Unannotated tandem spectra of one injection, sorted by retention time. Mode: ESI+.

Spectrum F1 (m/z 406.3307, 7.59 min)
ProductMz	norm. int.
97.064	0.069
125.032	0.069
139.017	0.060
195.124	0.066
223.040	0.048
304.196	0.075
333.838	0.051
337.103	0.117
339.217	0.054
345.243	0.048
360.319	0.162
361.153	0.060
365.192	0.093
386.164	0.057
389.306	0.060
404.194	0.051
406.327	1.000

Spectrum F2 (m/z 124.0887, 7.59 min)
ProductMz	norm. int.
83.059	0.016
116.968	0.010
124.086	1.000

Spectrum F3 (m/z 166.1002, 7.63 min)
ProductMz	norm. int.
81.045	0.079
82.943	0.039
84.047	0.039
107.062	0.067
124.087	0.953
125.068	0.036
125.090	0.154
126.054	0.030
147.118	0.058
148.087	0.090
149.080	0.039
149.108	0.042
152.960	0.034
162.004	0.045
166.097	1.000

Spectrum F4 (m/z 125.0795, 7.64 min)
ProductMz	norm. int.
80.050	0.062
83.062	0.107
92.949	0.062
107.051	0.057
107.087	0.052
115.967	0.057
125.076	1.000

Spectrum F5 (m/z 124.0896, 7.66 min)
ProductMz	norm. int.
83.063	0.015
107.059	0.028
124.087	1.000

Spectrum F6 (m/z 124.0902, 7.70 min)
ProductMz	norm. int.
81.046	0.010
83.063	0.048
106.032	0.010
115.962	0.015
124.087	1.000

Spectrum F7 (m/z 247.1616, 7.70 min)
ProductMz	norm. int.
95.057	0.048
107.060	0.046
124.087	1.000
125.087	0.093
125.972	0.070
138.098	0.073
187.092	0.066
203.105	0.051
206.137	0.051
212.144	0.053

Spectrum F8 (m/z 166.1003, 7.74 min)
ProductMz	norm. int.
107.059	0.027
107.963	0.030
123.094	0.022
123.868	0.020
124.087	0.590
125.083	0.121
148.087	0.086
162.005	0.019
166.097	1.000

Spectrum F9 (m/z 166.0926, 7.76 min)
ProductMz	norm. int.
81.038	0.050
83.061	0.040
84.046	0.040
85.040	0.048
119.958	0.053
121.076	0.055
123.084	0.055
124.087	1.000
125.085	0.064
148.084	0.079
149.074	0.044
150.065	0.037
150.924	0.057

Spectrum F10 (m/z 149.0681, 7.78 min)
ProductMz	norm. int.
105.035	1.000
108.053	0.213
110.062	0.195
121.954	0.176
124.971	0.352

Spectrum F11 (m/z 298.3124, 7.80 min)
ProductMz	norm. int.
80.949	0.772
95.053	0.486
120.090	0.829
131.081	0.657
147.005	0.657
180.087	0.686
184.892	1.000
186.891	0.486
207.174	0.686
216.099	0.571
238.237	0.457
239.080	0.657
256.257	0.829
257.241	0.486
281.223	0.657
283.266	0.571
296.115	0.800

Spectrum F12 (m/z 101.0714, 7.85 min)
ProductMz	norm. int.
83.085	0.228
101.071	1.000

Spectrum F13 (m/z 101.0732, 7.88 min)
ProductMz	norm. int.
100.073	0.032
100.113	0.124
101.071	1.000
101.104	0.040

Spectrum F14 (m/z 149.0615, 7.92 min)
ProductMz	norm. int.
105.034	0.180
106.038	0.107
109.073	0.107
123.963	0.061
133.958	0.087
149.058	1.000

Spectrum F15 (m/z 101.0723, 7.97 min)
ProductMz	norm. int.
76.932	0.046
79.999	0.055
83.086	0.151
101.071	1.000

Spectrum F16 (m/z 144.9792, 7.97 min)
ProductMz	norm. int.
85.041	0.047
121.945	0.038
121.967	1.000
123.961	0.031
131.961	0.140
144.982	0.302

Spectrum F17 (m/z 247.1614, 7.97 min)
ProductMz	norm. int.
82.062	0.086
94.067	0.077
122.078	0.058
124.086	1.000
125.091	0.095
133.974	0.068
148.082	0.123
183.090	0.049
201.097	0.058
203.103	0.101
207.125	0.052
247.160	0.239

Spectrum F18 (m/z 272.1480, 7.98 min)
ProductMz	norm. int.
148.082	0.109
149.131	0.106
153.128	0.060
167.929	0.082
230.068	0.051
230.140	0.308
231.147	0.106
232.145	0.054
235.208	0.054
270.277	1.000

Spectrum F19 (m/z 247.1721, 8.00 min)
ProductMz	norm. int.
100.078	0.046
124.088	1.000
125.076	0.064
125.093	0.048
126.099	0.035
148.088	0.156
149.092	0.066
164.085	0.057
165.116	0.046
184.089	0.042
189.119	0.064
190.019	0.079
191.853	0.039
206.142	0.094
221.145	0.050
230.885	0.048

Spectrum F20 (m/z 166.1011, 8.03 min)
ProductMz	norm. int.
84.045	0.034
85.044	0.031
120.082	0.064
121.970	0.036
124.087	1.000
125.060	0.048
125.081	0.046
148.094	0.039
149.086	0.042
166.098	0.815

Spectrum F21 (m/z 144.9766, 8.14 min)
ProductMz	norm. int.
103.957	0.043
104.047	0.043
121.942	0.033
121.966	1.000
122.968	0.038
123.968	0.033
131.963	0.129

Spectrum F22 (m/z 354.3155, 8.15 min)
ProductMz	norm. int.
77.007	0.444
79.020	0.444
80.950	0.556
82.946	0.540
90.978	0.302
99.062	0.317
131.074	0.286
131.088	0.460
143.092	0.556
148.009	0.635
167.180	0.635
174.080	0.556
184.040	0.333
184.069	0.270
185.077	0.302
191.022	0.254
194.116	0.349
198.873	0.254
216.879	0.381
216.925	0.619
221.112	0.381
226.957	0.571
230.138	0.428
255.125	0.460
312.310	0.349
313.276	0.460
313.299	1.000
313.329	0.254
321.168	0.302
331.290	0.397
332.306	0.365
352.220	0.317

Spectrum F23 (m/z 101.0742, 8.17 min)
ProductMz	norm. int.
83.085	0.443
84.088	0.048
98.010	0.157
101.072	1.000

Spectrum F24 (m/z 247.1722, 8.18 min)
ProductMz	norm. int.
82.946	0.038
83.064	0.062
107.970	0.069
124.067	0.116
124.088	1.000
125.091	0.130
139.991	0.059
148.085	0.064
178.993	0.040
201.195	0.069
206.087	0.076
206.136	0.064
219.021	0.062
229.142	0.040

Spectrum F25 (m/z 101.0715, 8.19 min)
ProductMz	norm. int.
100.076	0.117
100.114	0.136
101.073	1.000
101.115	0.026

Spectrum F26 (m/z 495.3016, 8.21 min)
ProductMz	norm. int.
90.975	0.073
101.056	0.061
104.069	0.073
184.886	0.073
205.093	0.049
220.945	0.052
226.955	0.067
233.087	0.067
249.076	0.089
271.230	0.061
274.141	0.067
284.297	0.058
295.137	0.070
295.261	0.067
305.124	0.125
318.875	0.058
322.345	0.119
323.351	0.076
325.168	0.098
377.347	0.049
411.303	0.061
419.208	0.098
425.215	0.052
429.883	0.070
434.293	0.058
441.789	0.076
471.792	0.052
477.310	0.064
479.025	0.070
479.399	0.049
491.095	0.049
495.305	1.000

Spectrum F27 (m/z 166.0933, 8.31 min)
ProductMz	norm. int.
83.060	0.049
124.050	0.036
124.088	1.000
125.082	0.119
148.090	0.071
149.087	0.057

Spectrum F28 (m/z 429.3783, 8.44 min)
ProductMz	norm. int.
90.960	0.086
90.979	0.248
104.006	0.070
120.967	0.096
121.099	0.057
133.078	0.083
157.107	0.080
158.965	0.086
159.119	0.073
174.145	0.054
203.032	0.096
213.112	0.073
215.922	0.054
217.185	0.073
219.216	0.070
226.954	0.624
228.183	0.096
242.849	0.153
244.847	0.064
263.771	0.064
287.190	0.073
293.038	0.061
294.950	0.115
297.195	0.083
299.889	0.070
302.165	0.080
313.891	0.073
341.324	0.099
343.777	0.073
371.114	0.121
385.195	0.064
394.352	0.067
395.748	0.076
427.175	0.067
427.308	0.704
429.376	1.000

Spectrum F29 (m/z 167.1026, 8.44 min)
ProductMz	norm. int.
97.076	0.048
122.082	0.059
123.079	0.044
123.091	0.044
124.086	1.000
125.086	0.171
126.071	0.044
126.101	0.046
126.130	0.040
149.070	0.042
151.000	0.035
152.010	0.053
167.099	0.419

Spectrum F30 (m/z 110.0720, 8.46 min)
ProductMz	norm. int.
88.004	0.152
97.010	0.118
98.013	0.070
106.014	0.121
107.021	0.082
110.073	1.000

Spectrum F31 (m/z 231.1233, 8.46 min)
ProductMz	norm. int.
80.942	0.344
82.058	0.328
133.977	0.607
147.101	0.279
148.088	0.984
149.070	0.770
155.128	0.295
173.109	0.541
184.889	1.000
189.078	0.689
189.117	0.279
190.121	0.738
191.101	0.508
203.100	0.328

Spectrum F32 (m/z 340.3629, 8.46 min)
ProductMz	norm. int.
98.109	0.046
135.006	0.025
140.071	0.098
144.056	0.040
163.070	0.085
166.086	0.044
183.120	0.032
199.060	0.037
209.944	0.028
216.924	0.023
218.004	0.046
223.216	0.026
227.066	0.029
244.855	0.029
247.134	0.025
256.255	0.044
285.173	0.038
295.909	0.035
337.101	0.032
338.109	0.469
338.164	0.023
338.305	0.025
340.360	1.000

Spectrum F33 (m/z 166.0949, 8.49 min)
ProductMz	norm. int.
84.045	0.063
84.063	0.026
95.084	0.030
96.060	0.036
107.060	0.045
109.081	0.040
124.051	0.022
124.086	0.729
124.120	0.031
125.074	0.088
125.108	0.026
148.089	0.078
166.098	1.000

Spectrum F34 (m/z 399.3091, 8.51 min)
ProductMz	norm. int.
80.949	0.034
101.069	0.028
125.095	0.055
132.982	0.037
146.958	0.042
169.011	0.032
169.039	0.035
184.889	0.055
186.955	0.048
189.077	0.035
195.109	0.037
229.006	0.030
254.136	0.041
261.110	0.044
270.978	0.041
316.947	0.060
327.341	0.058
331.957	0.035
332.812	0.032
337.100	0.074
338.105	0.035
339.113	0.030
346.935	0.030
355.184	0.028
355.243	0.044
359.068	0.083
397.129	0.028
397.364	0.044
399.309	1.000

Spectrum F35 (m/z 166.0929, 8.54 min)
ProductMz	norm. int.
107.060	0.054
109.076	0.025
123.092	0.024
124.086	0.734
125.069	0.089
148.086	0.046
149.068	0.036
150.068	0.028
166.097	1.000

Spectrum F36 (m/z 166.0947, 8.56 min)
ProductMz	norm. int.
84.045	0.030
109.074	0.022
124.086	0.727
125.084	0.104
126.075	0.022
126.946	0.034
127.084	0.023
148.084	0.072
150.047	0.029
150.070	0.034
166.097	1.000

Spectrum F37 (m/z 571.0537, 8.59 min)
ProductMz	norm. int.
101.097	0.132
117.090	0.196
135.973	0.132
157.102	0.115
168.031	0.175
181.083	0.145
184.886	0.183
186.124	0.196
200.958	0.102
211.097	0.106
215.142	0.226
244.843	0.106
262.862	0.106
267.175	0.145
273.189	0.106
300.283	0.106
312.326	0.115
313.196	0.157
336.939	0.145
337.104	0.149
429.161	0.102
435.163	0.132
494.671	0.149
500.989	0.106
505.887	0.115
516.498	0.162
522.000	0.115
550.704	0.102
568.412	0.166
568.578	0.175
571.057	1.000

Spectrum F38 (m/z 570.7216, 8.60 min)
ProductMz	norm. int.
87.043	0.042
133.088	0.037
147.108	0.040
157.098	0.045
185.117	0.039
186.125	0.101
203.094	0.045
216.142	0.080
225.110	0.041
233.174	0.037
252.887	0.050
273.155	0.036
291.210	0.039
300.286	0.049
302.213	0.040
314.310	0.039
363.913	0.037
367.154	0.049
384.260	0.044
545.373	0.060
568.566	0.049
568.880	0.044
570.719	1.000

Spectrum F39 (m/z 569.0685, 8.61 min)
ProductMz	norm. int.
89.060	0.564
90.979	0.645
117.091	0.823
158.967	0.693
164.006	0.436
184.887	0.419
186.069	0.500
187.137	0.564
193.040	0.484
195.970	0.903
216.917	0.403
226.950	0.726
242.846	0.693
244.160	0.403
250.781	0.403
282.283	1.000
296.817	0.452
299.355	0.403
317.874	0.371
320.978	0.371
337.113	0.548
337.194	0.500
342.833	0.403
352.807	0.613
366.129	0.371
379.155	0.387
391.245	0.371
430.918	0.484
499.915	0.371
563.796	0.419
566.358	0.532
567.381	0.500

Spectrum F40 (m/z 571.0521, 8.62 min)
ProductMz	norm. int.
81.032	0.074
99.080	0.109
117.093	0.060
132.093	0.042
157.102	0.040
175.140	0.041
186.124	0.099
223.954	0.033
224.000	0.033
226.950	0.048
233.176	0.081
244.161	0.033
252.877	0.047
255.155	0.034
277.215	0.034
291.213	0.043
317.134	0.036
321.208	0.032
327.275	0.034
370.998	0.042
487.320	0.034
564.036	0.042
567.623	0.038
568.296	0.042
569.267	0.035
569.384	0.033
571.053	1.000

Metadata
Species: Homo sapiens
Instrument: impact
This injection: material: feces; extract: ethanol-water (9:1); method: C18 reverse phase, ESI positive, Maxis Impact HD; time: day 24; clinical group: healthy
Project: Malawi Legume Study
Keywords: Stool, metabolomics
